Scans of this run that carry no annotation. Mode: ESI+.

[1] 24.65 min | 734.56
299.910: 17.3
316.278: 19.3
332.965: 6.9
334.066: 26.8
344.157: 26.9
346.667: 3.5
379.098: 24.0
393.286: 12.4
406.193: 10.1
444.139: 12.0
472.258: 26.1
500.167: 4.2
522.462: 16.9
554.480: 50.0
558.205: 17.9
566.139: 34.6
601.917: 4.6
604.698: 29.2
618.723: 30.7
666.204: 17.4
681.040: 9.8
687.942: 100.0
688.677: 23.4
689.812: 19.3
697.873: 13.4
707.256: 17.2
716.258: 81.3

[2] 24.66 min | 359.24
181.864: 3.1
183.104: 3.5
186.947: 2.8
231.073: 2.3
238.770: 2.9
265.199: 3.2
269.201: 2.9
281.125: 3.4
287.096: 7.4
288.282: 7.9
297.125: 5.1
298.368: 2.7
299.360: 5.1
300.254: 8.0
302.082: 5.4
313.259: 13.4
314.237: 4.8
315.343: 9.9
323.079: 3.0
324.322: 3.7
327.083: 3.2
329.319: 2.5
331.384: 5.0
332.293: 7.3
341.173: 72.8
342.081: 12.2
345.396: 5.6
350.847: 3.1
359.238: 100.0

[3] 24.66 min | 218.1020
83.907: 4.1
95.091: 3.2
114.066: 4.1
125.914: 42.7
127.976: 6.4
133.087: 6.1
136.044: 12.5
138.034: 19.0
139.970: 6.7
148.052: 6.0
160.025: 6.5
162.168: 15.4
165.150: 3.9
167.976: 68.5
172.116: 17.1
174.862: 11.5
176.124: 30.1
177.031: 22.9
182.036: 8.8
185.198: 3.2
186.012: 39.0
187.069: 5.7
188.149: 4.5
189.234: 5.1
190.129: 23.2
200.036: 100.0
201.049: 34.3

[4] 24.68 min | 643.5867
240.092: 11.6
261.245: 8.8
276.997: 5.6
282.963: 6.4
287.201: 3.9
291.060: 3.9
301.168: 6.2
311.306: 4.3
332.150: 8.0
337.141: 4.2
381.445: 11.5
421.178: 8.9
443.004: 9.4
453.299: 5.9
459.191: 10.6
467.350: 8.3
485.030: 4.8
490.195: 7.1
494.120: 11.5
504.922: 6.8
507.058: 17.3
528.410: 9.1
529.531: 4.0
561.276: 7.0
563.298: 5.7
582.368: 11.7
583.255: 17.4
589.990: 7.4
598.033: 4.5
600.134: 16.7
601.401: 18.0
606.867: 9.3
607.428: 7.8
608.406: 35.0
625.334: 100.0
626.330: 8.8

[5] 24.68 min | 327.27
155.138: 3.1
176.882: 3.4
184.211: 3.0
187.983: 3.4
203.213: 5.4
213.061: 4.2
227.196: 8.3
228.168: 3.7
239.085: 9.1
241.302: 4.5
249.245: 5.2
250.139: 5.7
253.158: 4.0
259.961: 5.7
266.993: 7.4
269.222: 12.8
270.257: 4.2
271.183: 6.6
274.194: 3.0
280.984: 5.8
283.119: 17.1
284.205: 6.5
290.850: 8.6
299.125: 15.0
303.973: 5.0
309.173: 100.0
310.121: 20.0

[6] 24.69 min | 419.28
170.983: 10.3
188.074: 4.7
198.167: 7.6
202.239: 7.1
212.943: 4.7
232.087: 7.1
241.119: 7.8
243.300: 13.5
265.198: 6.1
277.321: 9.0
281.284: 9.6
282.210: 4.6
293.264: 43.5
305.216: 7.1
319.334: 11.6
332.884: 6.1
337.354: 11.2
342.196: 4.4
346.391: 5.2
347.348: 6.2
355.361: 13.2
358.417: 4.6
359.107: 9.8
361.277: 13.4
370.243: 5.1
373.286: 20.0
374.014: 16.3
375.351: 17.9
376.223: 25.1
378.220: 5.4
383.191: 17.5
390.247: 16.3
400.049: 6.1
401.153: 100.0
402.188: 33.1
404.127: 27.0

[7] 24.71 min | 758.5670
254.917: 6.6
328.866: 13.3
423.453: 30.0
428.904: 40.7
430.363: 43.6
442.206: 28.1
488.212: 55.0
494.423: 31.3
500.417: 6.0
541.451: 25.7
597.448: 38.5
605.166: 22.2
612.226: 39.4
613.164: 16.5
632.331: 21.1
632.974: 11.0
639.432: 100.0
654.943: 15.7
677.917: 4.2
679.386: 43.5
696.494: 60.4
699.376: 21.4
700.204: 49.8
701.333: 4.8
702.204: 24.1
708.120: 13.2
712.166: 50.6
713.010: 27.1
714.168: 67.9
722.541: 99.4
740.758: 69.8
742.193: 14.8

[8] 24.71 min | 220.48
98.926: 6.6
110.072: 5.0
122.130: 3.6
136.106: 7.7
137.011: 3.3
138.063: 7.2
150.100: 7.5
159.920: 5.5
163.132: 4.2
164.022: 18.9
165.073: 6.0
174.191: 12.5
174.976: 8.5
176.149: 13.9
177.176: 9.0
178.133: 35.0
178.996: 23.3
192.051: 14.6
193.125: 11.3
202.096: 90.4
203.080: 100.0
204.260: 32.5
205.181: 5.6
208.806: 4.9

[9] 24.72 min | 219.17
121.089: 6.0
133.004: 4.6
144.974: 4.2
159.047: 5.9
161.031: 3.9
175.157: 4.8
176.151: 4.8
177.037: 16.2
178.072: 10.3
189.175: 5.2
191.034: 10.2
201.050: 39.2
202.134: 6.2
203.129: 100.0

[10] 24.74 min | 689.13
283.332: 21.8
288.284: 6.6
298.200: 15.6
316.269: 11.5
376.175: 13.6
381.076: 14.1
397.421: 8.6
435.282: 12.5
447.205: 6.7
457.280: 7.9
483.095: 11.5
486.168: 10.5
497.449: 10.7
502.955: 3.8
504.425: 19.6
524.451: 6.4
529.379: 7.5
560.046: 5.2
560.977: 13.8
569.361: 11.8
572.922: 20.0
597.512: 10.6
598.413: 13.9
609.857: 42.0
627.374: 11.6
628.169: 17.4
628.717: 24.3
630.202: 16.6
631.154: 18.4
643.510: 17.8
644.404: 10.2
645.330: 12.5
647.198: 11.6
653.061: 24.7
670.260: 21.4
671.234: 100.0

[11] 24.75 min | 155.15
72.893: 100.0
98.868: 3.4
108.983: 8.8
110.970: 3.3
112.965: 5.4
122.967: 3.3
127.048: 10.4
137.056: 23.8
138.083: 9.3

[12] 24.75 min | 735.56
211.879: 7.7
258.286: 34.3
288.279: 10.1
301.946: 24.4
337.200: 13.0
342.392: 20.6
356.287: 12.0
381.278: 23.0
398.121: 14.4
403.049: 7.4
413.141: 10.2
423.317: 17.3
446.782: 6.5
449.471: 33.3
453.479: 34.6
462.018: 30.4
479.209: 59.8
487.445: 9.4
493.442: 16.7
507.176: 18.8
589.165: 42.7
613.541: 12.0
615.315: 21.4
616.788: 19.7
637.177: 100.0
655.045: 15.3
659.799: 7.5
661.307: 10.2
662.976: 22.8
686.899: 35.5
689.530: 13.5
691.369: 8.6
709.072: 43.2
717.102: 76.8
717.828: 26.2
718.378: 73.6

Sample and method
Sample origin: Spheciospongia vesparium
Instrument: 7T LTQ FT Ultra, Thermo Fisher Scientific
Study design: Dissolved organic matter in reef seawater was profiled to test how sponge metabolism changes its composition. Seawater entering (inhalant) and exiting (exhalent) two Caribbean sponge species was compared with off reef seawater.
Sample: material: seawater dissolved organic matter extract; setting: near-shore hard bottom reef; method: reverse phase LC, positive ESI, FT-ICR; treatment: inhalant reef water
Project: MetaboLights MTBLS281 - GNPS Sponge exhalent seawater contains a unique chemical profile of dissolved organic matter
Tags: Coral reef sea water
